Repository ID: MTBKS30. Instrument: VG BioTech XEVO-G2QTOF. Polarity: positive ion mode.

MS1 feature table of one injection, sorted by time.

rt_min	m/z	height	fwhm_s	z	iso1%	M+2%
2.32	604.216	6.6e2	2	-	-	-
2.32	188.037	1.3e3	3	-	-	-
2.32	466.674	4.8e2	1	-	-	-
2.32	158.961	1.2e3	9	-	-	-
2.32	619.265	6.1e2	1	-	-	-
2.33	554.186	6.2e2	0	-	-	-
2.33	141.958	5.2e2	5	-	-	-
2.33	604.236	4.8e2	1	-	-	-
2.33	250.133	4.5e2	1	-	-	-
2.33	554.195	8.8e2	2	-	-	-
2.33	261.087	7.0e2	3	1	26	-
2.33	210.110	6.1e2	1	-	-	-
2.34	289.082	1.2e3	6	-	-	-
2.34	247.591	5.6e2	2	-	-	-
2.34	286.101	4.4e2	1	-	-	-
2.34	154.059	4.2e2	2	-	-	-
2.34	307.098	1.4e3	2	-	-	-
2.34	232.582	4.5e2	1	-	-	-
2.34	324.138	7.8e2	2	-	-	-
2.34	210.113	7.4e2	3	1	20	-
2.34	483.198	6.2e2	1	-	-	-
2.34	308.200	5.6e2	1	-	-	-
2.34	305.063	1.4e3	3	-	-	-
2.34	410.137	7.3e2	3	-	-	-
2.34	555.193	5.3e2	1	-	-	-
2.34	250.130	5.1e2	1	-	-	-
2.34	205.573	5.1e2	2	2	33	-
2.35	145.060	8.5e2	3	-	-	-
2.35	281.097	8.4e2	3	-	-	-
2.35	249.118	8.1e2	1	-	-	-
2.35	227.097	1.1e3	2	-	-	-
2.35	211.070	5.4e2	4	-	-	-
2.35	162.572	1.0e3	2	-	-	-
2.35	269.085	5.2e2	2	-	-	-
2.35	214.587	9.6e2	4	-	-	-
2.35	355.151	9.4e2	3	-	-	-
2.35	286.098	5.8e2	3	-	-	-
2.35	130.966	5.4e2	3	-	-	-
2.35	158.003	4.7e2	3	-	-	-
2.36	227.102	9.6e2	1	-	-	-
2.36	554.191	9.2e2	4	-	-	-
2.36	481.175	1.2e3	4	-	-	-
2.36	307.092	1.2e3	1	-	-	-
2.36	182.081	7.9e2	2	-	-	-
2.36	195.578	7.3e2	3	-	-	-
2.36	280.105	5.2e2	1	-	-	-
2.36	182.571	4.9e2	0	-	-	-
2.36	606.242	6.0e2	2	-	-	-
2.36	221.096	4.4e2	1	-	-	-
2.36	241.593	8.5e2	3	-	-	-
2.36	428.168	1.3e3	4	-	-	-
2.36	483.200	1.2e3	2	1	25	-
2.36	382.186	4.3e2	1	1	33	-
2.37	265.118	4.6e2	1	-	-	-
2.37	210.110	4.6e2	1	-	-	-
2.37	619.252	1.0e3	1	1	43	-
2.37	324.135	5.9e2	1	-	-	-
2.37	385.117	4.5e2	3	-	-	-
2.37	280.110	7.2e2	1	-	-	-
2.37	305.566	4.7e2	3	-	-	-
2.37	558.205	8.1e2	1	-	-	-
2.38	483.184	5.5e2	1	-	-	-
2.38	308.195	6.4e2	1	-	-	-
2.38	139.038	6.3e2	3	-	-	-
2.38	558.214	5.0e2	1	-	-	-
2.38	635.305	4.6e2	1	-	-	-
2.39	619.246	6.7e2	1	-	-	-
2.39	171.064	8.6e2	2	-	-	-
2.40	265.118	6.5e2	1	-	-	-
2.41	115.086	9.6e2	4	-	-	-
2.41	252.106	5.3e2	3	1	15	-
2.42	267.135	1.2e3	3	-	-	-
2.42	89.107	8.1e2	3	-	-	-
2.42	202.104	4.5e2	1	-	-	-
2.42	232.097	1.3e3	3	-	-	-
2.42	557.212	7.6e2	2	1	40	-
2.42	126.072	5.2e2	1	-	-	-
2.42	265.119	9.7e2	3	-	-	-
2.42	204.101	6.6e2	3	-	-	-
2.42	554.184	5.3e2	1	-	-	-
2.42	270.095	5.2e2	2	2	31	-
2.43	141.958	5.9e2	3	-	-	-
2.43	554.192	4.6e2	1	-	-	-
2.44	308.196	5.2e2	2	-	-	-
2.44	182.082	4.7e2	1	-	-	-
2.45	355.149	7.0e2	2	-	-	-
2.46	279.111	1.3e3	1	2	34	-
2.46	322.214	1.1e3	3	-	-	-
2.46	203.138	7.6e2	3	-	-	-
2.46	270.091	5.9e2	2	-	-	-
2.46	278.102	4.4e2	5	-	-	-
2.46	277.600	5.3e2	3	-	-	-
2.47	577.297	5.7e2	2	-	-	-
2.47	557.215	4.4e2	1	-	-	-
2.47	232.096	5.6e2	3	-	-	-
2.47	251.104	4.3e2	1	-	-	-
2.47	279.108	1.1e3	2	-	-	-
2.47	214.086	6.3e2	3	-	-	-
2.47	607.243	6.0e2	2	-	-	-
2.47	270.094	4.9e2	2	2	41	-
2.48	322.208	5.9e2	2	-	-	-
2.48	193.072	5.6e2	3	-	-	-
2.48	167.070	5.1e2	2	-	-	-
2.48	355.104	1.0e3	3	1	30	-
2.49	141.958	4.3e2	6	-	-	-
2.50	355.110	4.2e2	1	-	-	-
2.50	355.100	5.0e2	1	-	-	-
2.50	218.118	7.6e2	1	-	-	-
2.50	147.044	8.0e2	3	-	-	-
2.51	158.003	5.3e2	5	-	-	-
2.52	158.961	1.2e3	13	-	-	-
2.52	130.966	5.6e2	5	-	-	-
2.53	603.220	5.6e2	2	-	-	-
2.55	605.250	5.1e2	1	-	-	-
2.55	213.076	8.2e2	2	-	-	-
2.56	199.061	5.7e2	2	-	-	-
2.56	105.069	5.7e2	2	-	-	-
2.57	135.101	9.2e2	3	-	-	-
2.57	454.648	4.9e2	2	2	45	-
2.57	209.153	4.3e2	2	-	-	-
2.58	213.074	6.4e2	1	-	-	-
2.58	199.058	4.5e2	1	-	-	-
2.58	139.038	4.5e2	1	-	-	-
2.59	606.240	5.0e2	3	-	-	-
2.59	168.065	5.3e2	2	-	-	-
2.60	709.199	4.7e2	1	-	-	-
2.60	619.250	4.8e2	3	-	-	-
2.60	852.299	6.3e2	1	1	35	-
2.60	267.170	4.8e2	1	-	-	-
2.60	267.175	4.2e2	2	-	-	-
2.61	207.103	5.7e2	3	-	-	-
2.61	852.316	8.0e2	3	-	-	-
2.63	603.225	8.0e2	3	-	-	-
2.63	130.966	5.7e2	1	-	-	-
2.64	249.124	5.2e2	3	-	-	-
2.64	603.215	7.1e2	4	-	-	-
2.64	705.182	5.9e2	1	-	-	-
2.64	224.127	4.8e2	4	-	-	-
2.65	518.153	4.8e2	1	-	-	-
2.65	1417.405	4.7e2	1	-	-	-
2.65	224.130	4.5e2	2	-	-	-
2.65	603.205	4.3e2	1	-	-	-
2.65	519.148	4.8e2	1	-	-	-
2.65	691.190	6.5e2	5	-	-	-
2.65	736.158	5.0e2	2	-	-	-
2.65	711.206	1.4e3	2	-	-	-
2.65	142.086	7.8e2	2	-	-	-
2.65	206.045	5.2e2	1	-	-	-
2.66	137.059	1.3e3	3	1	13	-
2.66	499.124	1.2e3	3	-	-	-
2.66	323.054	4.7e2	2	-	-	-
2.66	619.242	4.2e2	1	-	-	-
2.66	341.066	1.4e3	2	-	-	-
2.66	1417.393	8.3e2	1	1	65	-
2.66	803.133	7.1e2	1	-	-	-
2.66	1418.374	4.4e2	2	-	-	-
2.67	974.374	5.5e2	1	-	-	-
2.67	242.139	1.4e3	3	-	-	-
2.67	971.325	1.1e3	1	1	63	-
2.67	356.106	1.1e3	4	-	-	-
2.67	1415.381	4.6e2	2	1	59	-
2.67	619.252	7.2e2	1	-	-	-
2.68	205.122	7.2e2	1	-	-	-
2.68	803.122	6.7e2	1	1	41	-
2.68	706.175	6.4e2	1	-	-	-
2.68	249.130	9.6e2	2	-	-	-
2.68	1417.381	6.2e2	1	-	-	-
2.68	972.338	6.1e2	1	-	-	-
2.68	183.066	5.9e2	1	-	-	-
2.68	803.145	6.0e2	2	-	-	-
2.68	145.030	5.1e2	2	-	-	-
2.69	115.086	5.9e2	2	-	-	-
2.69	236.145	7.0e2	0	-	-	-
2.69	619.256	6.8e2	2	-	-	-
2.69	145.028	4.3e2	2	-	-	-
2.69	205.122	7.4e2	1	-	-	-
2.69	711.220	5.2e2	1	-	-	-
2.69	516.114	6.4e2	1	-	-	-
2.70	341.070	8.0e2	2	-	-	-
2.70	516.127	6.9e2	3	-	-	-
2.70	684.243	6.1e2	1	-	-	-
2.70	684.219	5.7e2	1	-	-	-
2.70	164.042	1.0e3	4	-	-	-
2.70	249.125	7.2e2	2	-	-	-
2.70	449.196	6.2e2	1	-	-	-
2.71	684.233	7.2e2	2	-	-	-
2.71	803.133	6.8e2	1	-	-	-
2.71	183.065	4.3e2	1	-	-	-
2.71	147.044	4.5e2	2	-	-	-
2.71	236.148	9.0e2	2	-	-	-
2.71	685.248	4.8e2	1	-	-	-
2.71	605.230	6.9e2	1	-	-	-
2.71	692.198	6.5e2	1	-	-	-
2.71	218.118	4.7e2	1	-	-	-
2.71	158.961	8.0e2	8	-	-	-
2.72	619.245	9.1e2	2	1	40	-
2.73	223.130	4.4e2	1	1	25	-
2.73	169.049	9.4e2	2	-	-	-
2.73	692.182	8.7e2	1	1	30	-
2.73	356.104	4.8e2	3	-	-	-
